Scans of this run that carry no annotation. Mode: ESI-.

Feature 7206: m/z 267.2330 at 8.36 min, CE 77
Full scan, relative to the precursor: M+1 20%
61.099 ... 10.66
267.233 ... 100.00

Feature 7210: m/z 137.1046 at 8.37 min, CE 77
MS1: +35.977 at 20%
56.728 ... 4.27
93.035 ... 5.30
105.523 ... 4.85
107.360 ... 4.90
137.105 ... 100.00

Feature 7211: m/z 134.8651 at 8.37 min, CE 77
69.019 ... 3.42
92.025 ... 5.24
134.866 ... 100.00

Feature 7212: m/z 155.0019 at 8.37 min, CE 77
42.736 ... 98.24
53.503 ... 100.00
54.098 ... 84.37
56.186 ... 93.03
64.596 ... 95.80
144.453 ... 89.50

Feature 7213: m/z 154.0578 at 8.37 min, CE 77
48.000 ... 100.00
65.564 ... 14.07
74.372 ... 13.39
87.334 ... 12.55
107.234 ... 12.04
126.364 ... 12.71

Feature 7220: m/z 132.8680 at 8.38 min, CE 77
48.247 ... 2.60
52.377 ... 2.58
130.400 ... 2.57
130.999 ... 2.82
132.868 ... 100.00

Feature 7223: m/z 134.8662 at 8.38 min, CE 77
50.551 ... 2.88
76.447 ... 2.76
84.068 ... 3.22
88.234 ... 2.81
100.844 ... 2.81
134.865 ... 100.00

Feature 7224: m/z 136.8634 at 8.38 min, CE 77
61.908 ... 8.28
93.035 ... 12.83
93.046 ... 10.68
136.863 ... 100.00

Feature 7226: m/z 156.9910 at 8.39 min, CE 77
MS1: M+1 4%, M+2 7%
59.014 ... 100.00

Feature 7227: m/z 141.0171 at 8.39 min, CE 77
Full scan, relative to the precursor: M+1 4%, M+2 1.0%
59.014 ... 100.00

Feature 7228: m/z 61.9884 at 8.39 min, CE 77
45.994 ... 7.14
61.988 ... 100.00

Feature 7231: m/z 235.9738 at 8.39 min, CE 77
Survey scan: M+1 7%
59.014 ... 100.00
103.036 ... 13.94

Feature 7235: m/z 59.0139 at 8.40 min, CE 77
42.268 ... 27.12
59.014 ... 100.00

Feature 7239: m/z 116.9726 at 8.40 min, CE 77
59.014 ... 3.90
73.030 ... 100.00
99.009 ... 9.80

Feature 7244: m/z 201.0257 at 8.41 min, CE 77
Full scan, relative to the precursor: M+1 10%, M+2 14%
45.446 ... 1.22
59.014 ... 100.00
63.328 ... 1.42
72.579 ... 1.34
100.670 ... 1.38
109.648 ... 1.20
157.036 ... 4.93
201.025 ... 9.70

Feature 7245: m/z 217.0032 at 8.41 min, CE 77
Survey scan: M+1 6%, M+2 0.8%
59.014 ... 100.00
140.169 ... 2.42
174.993 ... 33.06
206.779 ... 2.13
217.004 ... 7.51

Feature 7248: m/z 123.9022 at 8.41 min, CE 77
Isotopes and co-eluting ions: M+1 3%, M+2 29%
80.964 ... 5.11
82.042 ... 6.50
94.030 ... 5.63
123.902 ... 100.00

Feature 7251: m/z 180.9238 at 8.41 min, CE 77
46.366 ... 29.52
54.717 ... 28.15
64.988 ... 30.37
83.025 ... 100.00
96.880 ... 32.10

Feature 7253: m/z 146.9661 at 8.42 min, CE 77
45.994 ... 3.40
61.988 ... 100.00

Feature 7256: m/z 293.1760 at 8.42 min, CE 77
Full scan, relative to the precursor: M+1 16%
70.998 ... 11.02
220.147 ... 59.23
221.155 ... 100.00
236.105 ... 54.35

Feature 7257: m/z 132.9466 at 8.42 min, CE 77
56.846 ... 97.67
57.409 ... 95.02
59.782 ... 95.18
79.482 ... 85.43
95.347 ... 100.00

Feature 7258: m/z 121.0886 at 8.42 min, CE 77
42.346 ... 7.46
50.384 ... 6.47
121.088 ... 100.00

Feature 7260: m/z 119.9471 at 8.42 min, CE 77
44.294 ... 7.86
51.957 ... 7.59
61.988 ... 100.00
106.215 ... 7.81

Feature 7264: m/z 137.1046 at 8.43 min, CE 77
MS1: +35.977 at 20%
93.035 ... 6.86
137.105 ... 100.00

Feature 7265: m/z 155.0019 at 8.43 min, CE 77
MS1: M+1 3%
42.066 ... 93.98
117.842 ... 100.00
148.959 ... 93.83

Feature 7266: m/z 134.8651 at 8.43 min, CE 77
42.039 ... 2.27
92.026 ... 6.44
134.866 ... 100.00

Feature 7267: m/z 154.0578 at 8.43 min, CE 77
43.421 ... 13.59
48.000 ... 100.00
51.482 ... 14.04
61.131 ... 12.93
147.833 ... 16.82

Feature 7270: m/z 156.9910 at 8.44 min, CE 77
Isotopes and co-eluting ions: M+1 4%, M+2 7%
59.014 ... 100.00

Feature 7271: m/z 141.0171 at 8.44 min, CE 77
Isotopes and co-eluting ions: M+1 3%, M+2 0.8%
59.014 ... 100.00

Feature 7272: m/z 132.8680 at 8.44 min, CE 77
59.014 ... 2.87
63.975 ... 2.38
121.971 ... 2.50
132.868 ... 100.00

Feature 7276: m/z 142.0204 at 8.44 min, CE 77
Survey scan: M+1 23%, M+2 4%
45.019 ... 20.83
59.014 ... 100.00
60.017 ... 96.78
93.057 ... 20.41

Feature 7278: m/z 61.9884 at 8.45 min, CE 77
45.994 ... 6.68
61.988 ... 100.00

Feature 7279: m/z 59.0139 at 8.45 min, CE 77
42.614 ... 26.78
59.014 ... 100.00

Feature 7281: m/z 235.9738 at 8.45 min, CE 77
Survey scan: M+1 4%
51.431 ... 12.18
59.014 ... 100.00
60.449 ... 12.19
65.108 ... 9.90
72.750 ... 12.55
92.208 ... 11.06
124.458 ... 9.84
169.220 ... 12.43

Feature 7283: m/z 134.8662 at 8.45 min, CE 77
82.104 ... 2.70
134.865 ... 100.00

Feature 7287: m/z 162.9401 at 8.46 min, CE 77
50.641 ... 11.18
61.988 ... 100.00
68.443 ... 10.02
90.597 ... 10.88
95.182 ... 11.07
96.727 ... 9.83
130.536 ... 10.03

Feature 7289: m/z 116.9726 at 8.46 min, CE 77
59.014 ... 4.90
73.030 ... 100.00
99.009 ... 8.03
99.926 ... 3.43

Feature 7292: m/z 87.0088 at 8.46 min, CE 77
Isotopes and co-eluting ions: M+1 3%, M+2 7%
49.515 ... 51.03
87.009 ... 100.00

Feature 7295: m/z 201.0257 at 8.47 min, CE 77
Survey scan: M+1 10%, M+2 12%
59.014 ... 100.00
78.982 ... 1.42
157.036 ... 6.88
201.026 ... 8.06

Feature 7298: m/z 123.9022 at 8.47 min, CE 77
41.718 ... 6.76
59.273 ... 7.38
73.916 ... 7.51
80.462 ... 6.77
87.106 ... 7.28
123.902 ... 100.00

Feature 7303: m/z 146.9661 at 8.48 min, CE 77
45.994 ... 3.31
61.988 ... 100.00
146.966 ... 1.39

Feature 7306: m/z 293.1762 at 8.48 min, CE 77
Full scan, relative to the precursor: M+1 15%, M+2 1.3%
71.014 ... 9.69
72.105 ... 8.43
78.926 ... 8.79
142.100 ... 8.09
220.147 ... 50.00
221.155 ... 100.00
236.107 ... 49.24
240.775 ... 9.53
265.141 ... 8.36

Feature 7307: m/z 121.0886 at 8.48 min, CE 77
41.396 ... 7.23
58.105 ... 6.35
111.400 ... 6.32
113.776 ... 7.62
121.089 ... 100.00

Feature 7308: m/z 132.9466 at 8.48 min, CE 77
131.267 ... 100.00

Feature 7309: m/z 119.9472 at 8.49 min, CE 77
58.952 ... 7.06
61.988 ... 100.00
70.966 ... 6.43

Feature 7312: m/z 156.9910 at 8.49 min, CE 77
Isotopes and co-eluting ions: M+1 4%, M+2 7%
59.014 ... 100.00
112.923 ... 1.21

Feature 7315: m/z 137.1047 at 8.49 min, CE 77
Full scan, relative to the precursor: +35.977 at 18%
73.971 ... 7.14
93.047 ... 7.19
137.105 ... 100.00

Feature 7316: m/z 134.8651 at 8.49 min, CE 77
92.025 ... 5.88
134.866 ... 100.00

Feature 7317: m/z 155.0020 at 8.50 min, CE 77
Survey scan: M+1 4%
41.202 ... 72.22
44.480 ... 79.64
45.397 ... 72.85
45.405 ... 71.34
60.270 ... 80.91
86.293 ... 100.00
103.151 ... 74.90

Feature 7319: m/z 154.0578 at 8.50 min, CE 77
48.000 ... 100.00
55.735 ... 12.37
57.849 ... 13.43
102.178 ... 12.29

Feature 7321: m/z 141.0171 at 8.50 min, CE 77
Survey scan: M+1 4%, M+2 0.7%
59.014 ... 100.00
141.017 ... 1.33

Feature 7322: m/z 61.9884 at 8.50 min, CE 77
45.994 ... 8.40
61.988 ... 100.00

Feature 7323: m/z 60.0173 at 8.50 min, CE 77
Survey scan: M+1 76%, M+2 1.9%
60.017 ... 100.00

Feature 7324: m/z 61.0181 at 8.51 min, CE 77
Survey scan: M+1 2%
61.018 ... 100.00

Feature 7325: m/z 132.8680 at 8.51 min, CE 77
68.088 ... 3.57
85.798 ... 2.84
114.807 ... 3.55
124.566 ... 3.48
132.868 ... 100.00

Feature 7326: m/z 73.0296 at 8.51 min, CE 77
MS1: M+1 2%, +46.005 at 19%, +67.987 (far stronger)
66.206 ... 6.62
73.030 ... 100.00

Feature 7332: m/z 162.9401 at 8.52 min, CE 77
44.485 ... 9.20
44.791 ... 10.72
53.279 ... 10.97
61.988 ... 100.00
76.134 ... 10.22
124.968 ... 11.58

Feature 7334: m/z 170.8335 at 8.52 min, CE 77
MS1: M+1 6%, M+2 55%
46.065 ... 28.64
46.956 ... 28.08
56.916 ... 25.56
94.097 ... 28.17
170.834 ... 100.00

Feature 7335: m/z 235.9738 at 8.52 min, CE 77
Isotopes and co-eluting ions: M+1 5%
59.014 ... 100.00
73.163 ... 12.59

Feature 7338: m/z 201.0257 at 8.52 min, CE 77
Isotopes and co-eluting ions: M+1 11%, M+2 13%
59.014 ... 100.00
157.036 ... 7.56
159.016 ... 1.57
201.025 ... 10.22

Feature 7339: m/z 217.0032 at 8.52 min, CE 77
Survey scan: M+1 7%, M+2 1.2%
48.917 ... 2.02
59.014 ... 100.00
90.121 ... 1.96
174.993 ... 29.66
217.002 ... 9.16

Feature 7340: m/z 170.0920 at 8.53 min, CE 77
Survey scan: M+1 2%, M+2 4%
64.925 ... 28.52
70.955 ... 25.12
72.009 ... 34.40
119.970 ... 26.39
134.975 ... 25.83
153.066 ... 100.00
170.092 ... 81.84

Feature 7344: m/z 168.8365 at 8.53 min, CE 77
56.817 ... 24.54
84.177 ... 24.27
88.863 ... 31.35
168.837 ... 100.00

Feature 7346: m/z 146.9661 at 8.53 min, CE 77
45.993 ... 4.01
61.988 ... 100.00
146.966 ... 1.47

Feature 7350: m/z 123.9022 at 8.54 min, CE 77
46.560 ... 8.06
47.292 ... 7.65
61.161 ... 7.98
100.979 ... 7.50
123.902 ... 100.00

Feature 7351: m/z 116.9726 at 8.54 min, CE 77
73.030 ... 100.00
99.009 ... 8.43
99.926 ... 4.63

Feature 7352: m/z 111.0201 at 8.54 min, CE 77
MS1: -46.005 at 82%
41.999 ... 100.00
57.930 ... 11.73
65.975 ... 10.75
111.020 ... 63.72

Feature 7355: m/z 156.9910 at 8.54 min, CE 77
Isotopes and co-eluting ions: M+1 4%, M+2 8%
59.014 ... 100.00
112.923 ... 1.68

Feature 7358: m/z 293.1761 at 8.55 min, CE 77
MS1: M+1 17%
139.120 ... 10.59
220.147 ... 60.21
221.155 ... 100.00
236.105 ... 62.99

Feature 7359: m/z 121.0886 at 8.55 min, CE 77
56.906 ... 7.17
66.882 ... 6.67
121.089 ... 100.00

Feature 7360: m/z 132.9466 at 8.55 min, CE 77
51.654 ... 100.00
77.410 ... 99.02
81.762 ... 98.34
91.630 ... 81.49
129.928 ... 87.21

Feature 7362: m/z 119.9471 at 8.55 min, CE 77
40.778 ... 7.03
44.524 ... 6.59
49.753 ... 7.56
61.988 ... 100.00
67.428 ... 6.72
95.388 ... 7.42

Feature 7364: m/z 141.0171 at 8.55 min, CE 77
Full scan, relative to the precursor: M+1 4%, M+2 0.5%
59.014 ... 100.00

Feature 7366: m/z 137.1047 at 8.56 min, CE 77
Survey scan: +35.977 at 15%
94.981 ... 8.35
99.926 ... 6.15
137.105 ... 100.00

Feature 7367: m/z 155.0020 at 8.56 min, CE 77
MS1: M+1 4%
63.744 ... 100.00
66.653 ... 88.28
96.900 ... 97.51

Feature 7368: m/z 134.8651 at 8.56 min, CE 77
92.026 ... 3.80
134.866 ... 100.00

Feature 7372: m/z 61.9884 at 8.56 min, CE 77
45.994 ... 6.57
61.988 ... 100.00

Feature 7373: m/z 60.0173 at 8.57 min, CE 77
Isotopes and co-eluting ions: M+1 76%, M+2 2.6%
60.017 ... 100.00

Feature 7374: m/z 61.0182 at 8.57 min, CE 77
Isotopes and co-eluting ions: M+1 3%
61.018 ... 100.00

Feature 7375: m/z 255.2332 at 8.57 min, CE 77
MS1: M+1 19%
128.673 ... 4.14
255.233 ... 100.00

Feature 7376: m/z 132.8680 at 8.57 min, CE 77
85.927 ... 3.30
132.868 ... 100.00

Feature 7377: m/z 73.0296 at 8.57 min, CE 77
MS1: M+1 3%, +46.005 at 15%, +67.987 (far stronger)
73.030 ... 100.00

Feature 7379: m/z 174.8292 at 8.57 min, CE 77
57.913 ... 24.94
59.014 ... 29.98
109.088 ... 26.64
174.829 ... 100.00

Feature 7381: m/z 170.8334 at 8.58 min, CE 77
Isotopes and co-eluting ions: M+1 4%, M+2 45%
45.713 ... 5.60
57.995 ... 5.11
65.328 ... 5.34
170.834 ... 100.00

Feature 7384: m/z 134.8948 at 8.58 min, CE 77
69.939 ... 4.55
92.026 ... 5.40
99.926 ... 6.09
134.895 ... 100.00

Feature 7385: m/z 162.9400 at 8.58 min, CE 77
41.396 ... 11.12
61.585 ... 11.11
61.989 ... 100.00
67.211 ... 12.10
88.651 ... 11.11
103.671 ... 11.70
155.315 ... 13.48

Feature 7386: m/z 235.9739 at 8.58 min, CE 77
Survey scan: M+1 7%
59.014 ... 100.00
62.914 ... 10.97
72.100 ... 11.60
140.101 ... 13.24
157.186 ... 12.71
166.969 ... 11.73
213.786 ... 10.63

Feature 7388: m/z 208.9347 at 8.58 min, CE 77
51.929 ... 87.84
84.920 ... 91.06
124.288 ... 94.53
147.896 ... 100.00
154.425 ... 90.09

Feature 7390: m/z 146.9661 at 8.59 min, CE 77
45.993 ... 3.49
61.988 ... 100.00
146.967 ... 1.52

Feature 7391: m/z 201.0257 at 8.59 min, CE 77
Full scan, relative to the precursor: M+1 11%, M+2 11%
58.989 ... 1.72
59.014 ... 100.00
157.036 ... 7.18
201.026 ... 6.34

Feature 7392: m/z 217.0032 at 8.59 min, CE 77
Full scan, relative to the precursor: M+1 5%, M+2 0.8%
56.802 ... 2.29
59.014 ... 100.00
81.212 ... 2.19
142.308 ... 2.29
174.993 ... 23.06
217.002 ... 6.40

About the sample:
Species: Escherichia coli
Instrument: Thermo Orbitrap Exploris 240
This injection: dose: 4x MIC; material: bacterial cell pellet; time: 0 h; strain: clinical isolate
Title: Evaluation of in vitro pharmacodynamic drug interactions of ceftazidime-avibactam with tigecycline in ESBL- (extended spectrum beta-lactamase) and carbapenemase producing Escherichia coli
